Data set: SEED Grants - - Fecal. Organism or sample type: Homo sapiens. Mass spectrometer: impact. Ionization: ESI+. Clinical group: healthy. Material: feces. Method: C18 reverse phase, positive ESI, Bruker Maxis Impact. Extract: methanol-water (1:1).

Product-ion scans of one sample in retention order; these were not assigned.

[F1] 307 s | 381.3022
(379.2921 : 999); (361.2829 : 725); (381.3036 : 665);
(128.1404 : 629); (292.2219 : 614); (363.2935 : 610);
(378.2918 : 600); (346.2678 : 580); (163.0714 : 492);
(350.2980 : 431); (379.2373 : 410); (151.0708 : 357);
(114.0648 : 340); (360.2835 : 313); (379.2013 : 297);
(109.0992 : 295); (121.0985 : 295); (209.1120 : 262);
(135.0774 : 250); (133.0982 : 244); (123.0793 : 240);
(310.2314 : 232); (147.1136 : 224); (145.0966 : 215);
(364.2784 : 213); (155.1035 : 202); (275.1951 : 202);
(149.0917 : 201); (264.2269 : 200); (127.1084 : 194);
(367.3243 : 191); (125.0922 : 189); (107.0835 : 180);
(151.1076 : 179); (293.2234 : 176); (347.2715 : 173)

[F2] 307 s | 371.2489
(371.2498 : 999); (353.2394 : 394); (355.2545 : 341);
(159.1135 : 245); (145.0979 : 220); (199.1443 : 152);
(245.1481 : 139); (185.1279 : 136); (213.1593 : 135);
(157.0985 : 128); (335.2305 : 123); (211.1438 : 119);
(259.1645 : 117); (131.0824 : 113); (119.0837 : 109);
(147.1133 : 107); (133.0973 : 106); (173.1273 : 105);
(171.1129 : 105); (107.0832 : 98); (354.2425 : 91);
(121.0985 : 88); (197.1281 : 87); (239.1730 : 86);
(227.1388 : 82); (225.1597 : 81); (237.1572 : 80);
(183.1121 : 77); (105.0674 : 75); (273.1773 : 74);
(254.1979 : 73); (247.1645 : 71); (252.1810 : 70);
(161.1283 : 70); (356.2557 : 69); (187.1440 : 65)

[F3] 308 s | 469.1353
(469.1362 : 999); (172.1295 : 478); (128.1403 : 356);
(154.1192 : 306); (467.2520 : 214); (467.2827 : 188);
(466.3337 : 180); (282.2363 : 144); (467.3359 : 141);
(466.2382 : 122); (142.1559 : 107); (119.0824 : 95);
(466.2754 : 88); (326.2256 : 78); (173.1299 : 77);
(107.0821 : 76); (163.1085 : 75); (125.0932 : 72);
(183.0977 : 70); (261.1062 : 70); (114.0630 : 69);
(355.2549 : 69); (145.0984 : 65); (449.3291 : 64);
(431.2669 : 63); (165.0889 : 62); (155.1234 : 60);
(448.3354 : 60); (153.0878 : 60); (147.1127 : 56);
(167.1016 : 56); (93.0686 : 55); (155.1030 : 54);
(168.1352 : 54); (109.0980 : 53); (209.1151 : 52)

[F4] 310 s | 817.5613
(355.2551 : 999); (373.2652 : 615); (356.2582 : 272);
(374.2685 : 174); (337.2448 : 41)

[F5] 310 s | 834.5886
(373.2651 : 999); (355.2550 : 937); (426.3116 : 365);
(374.2685 : 278); (356.2582 : 247); (431.2665 : 149);
(427.3145 : 107); (391.2754 : 99)

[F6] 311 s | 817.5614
(355.2547 : 999); (373.2650 : 601); (356.2580 : 269);
(374.2687 : 174); (337.2454 : 42)

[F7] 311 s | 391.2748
(374.2609 : 999); (355.2548 : 483); (356.2540 : 216);
(375.2628 : 216); (213.1591 : 133); (159.1137 : 103);
(145.0978 : 97); (133.0977 : 93); (147.1138 : 89);
(389.2715 : 84); (161.1290 : 73); (119.0825 : 69);
(346.2639 : 66); (107.0832 : 63); (193.1176 : 60);
(109.0991 : 51); (171.1113 : 51); (105.0679 : 49);
(199.1430 : 46); (328.2560 : 46); (261.1787 : 44);
(95.0828 : 43); (215.1749 : 41); (357.2576 : 41);
(241.1906 : 41); (259.1635 : 40)

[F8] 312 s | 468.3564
(468.3577 : 999); (142.1560 : 456); (172.1292 : 420);
(154.1184 : 239); (296.2517 : 174); (466.3392 : 131);
(326.2249 : 102); (465.2692 : 87); (227.1229 : 72);
(173.1326 : 66); (135.1139 : 59); (143.1593 : 56);
(163.1087 : 54); (125.0945 : 51); (128.1392 : 50);
(465.3232 : 48); (197.1476 : 47); (297.2562 : 47);
(466.2752 : 43); (245.1339 : 43); (448.3236 : 43);
(109.0979 : 41); (133.0987 : 40); (123.0785 : 39);
(155.1036 : 38); (145.0981 : 37); (137.0927 : 37);
(155.1224 : 36); (209.1120 : 33); (181.1182 : 32);
(153.0881 : 32); (147.1142 : 31); (449.3263 : 30);
(81.0680 : 29); (135.0784 : 29); (95.0840 : 29)

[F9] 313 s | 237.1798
(105.0317 : 999); (133.0985 : 165); (163.0714 : 159);
(105.0682 : 142); (95.0483 : 102); (123.0868 : 99);
(77.0368 : 83); (107.0843 : 81); (95.0831 : 80);
(119.0856 : 75); (137.1014 : 67); (81.0685 : 66);
(127.1084 : 60); (135.0786 : 60); (151.1116 : 58);
(135.1152 : 54); (97.0630 : 52); (123.1136 : 52);
(109.0999 : 46); (196.1971 : 45); (117.0654 : 44);
(110.0785 : 44); (79.0521 : 43); (108.0815 : 42)

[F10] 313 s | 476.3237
(476.3253 : 999); (253.1383 : 547); (474.3150 : 400);
(227.1233 : 283); (151.1086 : 250); (312.2473 : 225);
(460.3294 : 202); (458.3157 : 176); (133.0983 : 173);
(441.2402 : 140); (271.1488 : 123); (125.0934 : 119);
(245.1319 : 108); (423.2281 : 106); (473.2420 : 105);
(473.2987 : 104); (459.3187 : 102); (123.0524 : 100);
(254.1417 : 100); (109.0996 : 95); (456.3041 : 89);
(107.0840 : 88); (135.1137 : 69); (169.1188 : 65);
(461.3369 : 64); (455.3096 : 63); (135.0771 : 62);
(409.2647 : 62); (457.2993 : 62); (183.0972 : 60);
(153.0875 : 59); (189.1091 : 59); (442.3195 : 57);
(171.0978 : 56); (228.1279 : 56); (145.0996 : 52)

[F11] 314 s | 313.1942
(149.0561 : 999); (105.0314 : 457); (95.0832 : 231);
(125.0939 : 229); (125.0575 : 216); (81.0691 : 207);
(93.0686 : 198); (141.0672 : 197); (107.0822 : 195);
(109.0984 : 183); (169.0627 : 176); (105.0680 : 145);
(121.0962 : 139); (97.0979 : 138); (151.1081 : 135);
(83.0835 : 133); (209.1142 : 130); (149.0940 : 125);
(133.0988 : 120); (111.0777 : 117); (123.0760 : 116);
(163.1084 : 115); (147.1131 : 114); (91.0535 : 113);
(79.0529 : 107); (181.1194 : 102); (119.0840 : 98);
(131.0827 : 98); (109.0624 : 93); (139.1110 : 89);
(145.0983 : 88); (161.1268 : 86); (137.0533 : 86);
(135.1149 : 84); (147.0785 : 75); (139.0706 : 75)

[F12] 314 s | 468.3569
(468.3567 : 999); (227.1226 : 559); (172.1293 : 459);
(414.2899 : 340); (154.1196 : 309); (163.1080 : 256);
(326.2241 : 199); (158.1146 : 199); (135.1135 : 187);
(245.1328 : 155); (142.1557 : 138); (339.2607 : 118);
(145.0973 : 115); (140.1042 : 111); (125.0928 : 105);
(189.1087 : 82); (181.1174 : 80); (415.2965 : 77);
(466.3396 : 77); (109.0974 : 70); (453.2393 : 68);
(171.0988 : 65); (95.0832 : 64); (173.1307 : 64);
(465.2354 : 63); (312.2085 : 62); (465.2726 : 62);
(466.2837 : 61); (201.1579 : 61); (159.1142 : 58);
(228.1254 : 58); (121.0984 : 55); (209.1126 : 54);
(465.3320 : 53); (107.0820 : 52); (149.1296 : 50)

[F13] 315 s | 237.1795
(105.0316 : 999); (163.0721 : 373); (110.0823 : 302);
(133.0962 : 241); (137.1028 : 201); (151.1076 : 177);
(95.0480 : 161); (93.0672 : 135); (109.0636 : 118);
(105.0680 : 109); (107.0832 : 108); (123.0797 : 105);
(123.1148 : 98); (124.0947 : 98); (81.0687 : 95);
(196.2011 : 89); (153.1359 : 85); (109.0991 : 83);
(167.1515 : 83); (91.0528 : 80); (145.0972 : 77);
(150.1246 : 75); (119.0842 : 74); (77.0383 : 66);
(123.0638 : 55); (235.2165 : 55); (171.0200 : 54);
(122.0944 : 53); (135.0782 : 49)

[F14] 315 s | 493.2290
(493.2291 : 999); (491.2857 : 62); (249.1038 : 43);
(490.3365 : 20); (125.0933 : 19); (305.1292 : 18);
(245.1321 : 17); (163.1085 : 16); (227.1223 : 16);
(151.1082 : 14); (490.2714 : 13); (149.0914 : 13);
(147.1132 : 12); (123.0794 : 12); (145.0962 : 12);
(474.3442 : 12); (228.1258 : 12); (107.0829 : 11);
(121.0981 : 11); (475.3426 : 11); (477.3550 : 10);
(109.0997 : 10); (133.0974 : 10); (114.0641 : 9);
(189.1109 : 9); (165.0888 : 9); (153.0877 : 9);
(95.0842 : 9); (159.1116 : 8); (229.1324 : 8);
(149.1295 : 8); (135.1144 : 8); (472.3158 : 7);
(135.0775 : 7); (418.3213 : 7); (323.1407 : 7)

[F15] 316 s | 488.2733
(227.1228 : 999); (162.1096 : 320); (163.1084 : 313);
(245.1329 : 288); (453.2371 : 173); (135.1141 : 142);
(125.0936 : 139); (486.3451 : 135); (228.1263 : 132);
(181.1184 : 120); (189.1069 : 112); (283.1464 : 109);
(209.1117 : 106); (145.0980 : 71); (171.0994 : 62);
(454.2399 : 57); (246.1360 : 55); (164.1119 : 53);
(485.3266 : 47); (97.0994 : 46)

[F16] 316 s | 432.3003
(227.1225 : 999); (418.3226 : 860); (125.0927 : 719);
(432.2986 : 568); (245.1320 : 524); (123.1141 : 468);
(189.1079 : 423); (139.0465 : 393); (414.2924 : 370);
(416.3078 : 370); (136.0597 : 359); (133.0985 : 356);
(243.1547 : 341); (413.2437 : 340); (147.1132 : 331);
(97.0981 : 272); (171.0989 : 261); (107.0832 : 261);
(400.3116 : 255); (430.2862 : 231); (83.0840 : 225);
(201.1595 : 220); (187.1300 : 217); (135.1127 : 217);
(321.2510 : 211); (215.1756 : 205); (119.0827 : 204);
(339.2589 : 203); (175.1443 : 202); (151.1088 : 201);
(413.2930 : 197); (163.1073 : 182); (159.1118 : 171);
(213.1571 : 162); (415.2945 : 160); (153.0883 : 153)

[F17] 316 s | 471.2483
(227.1228 : 999); (468.3561 : 661); (163.1081 : 442);
(469.3598 : 318); (245.1332 : 270); (135.1138 : 263);
(142.1560 : 257); (469.3001 : 251); (158.1140 : 245);
(125.0931 : 210); (145.0981 : 201); (172.1294 : 188);
(399.3169 : 162); (468.3024 : 162); (189.1073 : 161);
(154.1192 : 149); (209.1123 : 149); (171.1001 : 139);
(107.0828 : 138); (140.1041 : 137); (415.2915 : 133);
(228.1274 : 126); (95.0822 : 126); (181.1177 : 125);
(97.0984 : 120); (133.0989 : 116); (121.0985 : 101);
(312.2094 : 100); (453.2376 : 100); (381.3052 : 91);
(469.2564 : 89); (119.0821 : 88); (147.1143 : 82);
(102.0892 : 79); (149.0938 : 76); (165.1230 : 75)

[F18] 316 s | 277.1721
(277.1718 : 999); (275.2045 : 434); (218.1374 : 149);
(105.0672 : 84); (107.0840 : 74); (235.1668 : 74);
(95.0847 : 66); (121.0992 : 62); (189.1332 : 60);
(81.0677 : 58); (133.0994 : 56); (135.1141 : 53);
(79.0537 : 45); (93.0674 : 44); (151.1078 : 42);
(149.0931 : 41); (234.1793 : 41); (134.0814 : 40);
(119.0825 : 40); (219.1420 : 34); (143.0506 : 31);
(190.1394 : 30); (185.0451 : 29); (91.0534 : 29);
(179.1049 : 29); (147.1123 : 28); (109.0987 : 28);
(161.1280 : 27); (149.0535 : 27); (176.1005 : 25);
(184.0913 : 24); (147.0899 : 24); (164.0688 : 24);
(177.1357 : 23); (159.1169 : 23); (111.0797 : 23)

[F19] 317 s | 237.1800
(105.0310 : 999); (133.0990 : 447); (151.1074 : 382);
(163.0719 : 228); (105.0679 : 217); (81.0688 : 207);
(107.0832 : 173); (91.0516 : 139); (127.1078 : 137);
(119.0828 : 122); (109.0605 : 119); (95.0467 : 117);
(109.0974 : 114); (95.0833 : 106); (131.0815 : 103);
(140.1055 : 103); (145.0970 : 99); (117.0677 : 87);
(93.0680 : 83); (147.1134 : 79); (123.1130 : 76);
(130.0748 : 65); (79.0523 : 63); (77.0369 : 62);
(123.0761 : 62); (125.0910 : 62); (143.0876 : 60);
(135.1124 : 58); (139.1076 : 58); (115.0499 : 54);
(149.0975 : 52); (120.0873 : 51); (137.1043 : 50);
(106.0646 : 49); (180.1347 : 48); (166.1170 : 47)

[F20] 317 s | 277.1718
(277.1714 : 999); (275.2059 : 261); (81.0689 : 154);
(218.1350 : 112); (95.0833 : 103); (105.0689 : 96);
(225.1273 : 89); (93.0669 : 88); (107.0837 : 82);
(149.1272 : 75); (119.0828 : 73); (91.0515 : 65);
(133.0978 : 65); (109.0989 : 56); (121.0992 : 54);
(147.1123 : 50); (271.1165 : 48); (234.1777 : 42);
(197.0945 : 42); (131.0808 : 39); (184.0873 : 38);
(163.1472 : 36); (67.0529 : 34); (79.0515 : 34);
(177.1314 : 33); (137.0519 : 32); (69.0679 : 31);
(161.1229 : 31); (177.0797 : 30); (253.0992 : 29);
(121.0653 : 29); (135.1134 : 29); (135.0638 : 29);
(95.0462 : 29); (150.0613 : 28); (227.0486 : 28)

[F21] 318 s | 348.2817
(348.2817 : 999); (346.2663 : 332); (330.2715 : 75);
(328.2574 : 68); (148.1085 : 42); (286.1942 : 36);
(160.1088 : 30); (123.0770 : 27); (331.2708 : 23);
(132.0770 : 22); (329.2604 : 21); (285.1984 : 20);
(135.0777 : 17); (256.2566 : 17); (109.0983 : 16);
(95.0845 : 16); (146.0944 : 15); (147.0570 : 15);
(93.0682 : 14); (333.2828 : 14)

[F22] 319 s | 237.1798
(105.0315 : 999); (105.0678 : 374); (151.1087 : 358);
(133.0985 : 315); (81.0689 : 253); (127.1087 : 196);
(109.0629 : 186); (163.0705 : 146); (145.0984 : 132);
(123.1151 : 106); (121.0980 : 104); (109.0984 : 103);
(140.1031 : 98); (91.0516 : 96); (106.0342 : 90);
(79.0517 : 80); (95.0476 : 80); (147.1142 : 79);
(131.0832 : 77); (119.0808 : 73); (77.0370 : 62);
(93.0674 : 59); (159.1146 : 59); (123.0775 : 57);
(123.0428 : 54); (121.0641 : 50); (107.0836 : 47);
(108.0843 : 42); (125.0541 : 41)

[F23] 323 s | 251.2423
(251.2424 : 999); (152.1266 : 101); (109.0726 : 64);
(209.1119 : 62); (153.0526 : 43); (165.1318 : 34);
(131.0821 : 25); (96.0673 : 25); (139.0352 : 25);
(223.0576 : 22); (207.0589 : 21); (181.1656 : 21);
(153.1308 : 19); (135.0429 : 18); (138.1130 : 17);
(151.1186 : 17); (161.0538 : 17); (107.0833 : 16);
(163.1088 : 16); (105.0685 : 15); (166.1392 : 15);
(109.0979 : 14); (95.0824 : 14); (222.0833 : 14);
(139.1194 : 14); (81.0678 : 14); (163.0329 : 13);
(194.1664 : 13); (137.1022 : 12); (95.0549 : 12);
(108.0774 : 11); (119.0826 : 10); (67.0544 : 10);
(133.0987 : 10); (138.0740 : 9); (94.0622 : 9)

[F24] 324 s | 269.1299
(209.1122 : 999); (267.1505 : 219); (153.0512 : 199);
(139.0356 : 139); (210.1147 : 92); (135.0414 : 72);
(249.1412 : 60); (135.0763 : 44); (145.0976 : 40)

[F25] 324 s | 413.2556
(413.2561 : 999); (411.2610 : 276); (209.1119 : 190);
(114.0633 : 85); (147.1121 : 83); (109.0976 : 75);
(125.0559 : 70); (107.0830 : 67); (122.0935 : 67);
(145.0979 : 66); (125.0928 : 61); (121.0983 : 59);
(133.0979 : 57); (159.1149 : 55); (173.1281 : 51);
(183.1336 : 51); (149.0938 : 49); (123.0755 : 47);
(162.1062 : 47); (410.2956 : 47); (95.0822 : 45);
(410.3261 : 44); (131.0833 : 43); (119.0831 : 43);
(135.0763 : 41); (227.1197 : 41); (195.0961 : 41);
(193.1181 : 40); (287.1587 : 40); (165.0892 : 39);
(163.1082 : 39); (151.1065 : 38); (259.1614 : 37);
(81.0675 : 36); (205.1154 : 35); (165.1234 : 35)

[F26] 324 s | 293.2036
(224.1962 : 999); (273.1999 : 213); (93.0678 : 202);
(121.0983 : 202); (107.0836 : 177); (81.0682 : 150);
(95.0828 : 145); (225.1981 : 144); (105.0674 : 140);
(119.0824 : 133); (109.0981 : 128); (151.1094 : 125);
(135.0778 : 122); (149.0937 : 114); (91.0526 : 108);
(109.0643 : 103); (125.0936 : 98); (107.0461 : 90);
(133.0990 : 88); (135.1120 : 87); (234.2148 : 87);
(131.0828 : 84); (145.1011 : 76); (137.0921 : 74);
(134.0950 : 68); (154.1177 : 68); (159.1123 : 66);
(123.0794 : 65); (293.2002 : 64); (165.1247 : 63);
(274.2061 : 62); (245.2020 : 59); (132.0791 : 58);
(149.1292 : 58); (97.0627 : 58); (157.0980 : 58)

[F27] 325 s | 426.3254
(426.3267 : 999); (424.3115 : 347); (311.2509 : 161);
(114.0634 : 41); (95.0827 : 32); (312.2550 : 32);
(133.0986 : 31); (183.1704 : 29); (151.1087 : 28);
(121.0987 : 27); (107.0830 : 27); (123.1144 : 26);
(93.0673 : 23); (125.0923 : 22); (109.0980 : 22);
(279.2264 : 21); (409.2686 : 20); (149.0921 : 20);
(135.1133 : 19); (149.1299 : 19); (119.0836 : 19);
(109.0621 : 18); (123.0778 : 18); (163.1092 : 18);
(145.0980 : 18); (167.0746 : 17); (423.3335 : 17);
(99.0791 : 16); (296.2473 : 15); (127.1081 : 15);
(392.2829 : 15); (147.1132 : 15); (153.0869 : 15);
(155.1023 : 15); (423.2649 : 14); (135.0784 : 14)

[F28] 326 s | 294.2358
(224.1959 : 999); (154.1198 : 124); (225.1995 : 115);
(234.2167 : 80); (95.0835 : 59); (276.2260 : 57);
(109.0992 : 43)

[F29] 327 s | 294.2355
(224.1955 : 999); (154.1192 : 123); (225.1999 : 114);
(234.2164 : 83); (95.0829 : 52); (166.1185 : 50);
(107.0828 : 50); (276.2264 : 47); (109.0987 : 44);
(133.0625 : 43); (135.1143 : 43); (294.2347 : 43)

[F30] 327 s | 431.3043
(133.0615 : 999); (413.2934 : 232); (429.2973 : 217);
(355.2549 : 156); (414.2971 : 112); (137.0428 : 111);
(145.0981 : 104); (133.0984 : 103); (159.1127 : 102);
(147.1123 : 97); (134.0656 : 94); (107.0833 : 76);
(125.0940 : 70); (105.0681 : 69); (429.2200 : 62);
(121.0993 : 59); (161.1285 : 56); (411.2838 : 56);
(431.3085 : 54); (151.1067 : 53); (173.1291 : 52);
(119.0819 : 50); (286.1857 : 50); (109.0980 : 49);
(155.1029 : 47); (130.0834 : 47); (136.0591 : 46);
(416.3047 : 45); (367.2915 : 45); (95.0816 : 44);
(163.1078 : 43); (241.1889 : 43); (213.1593 : 43);
(227.1736 : 43); (428.2850 : 42); (207.1348 : 42)
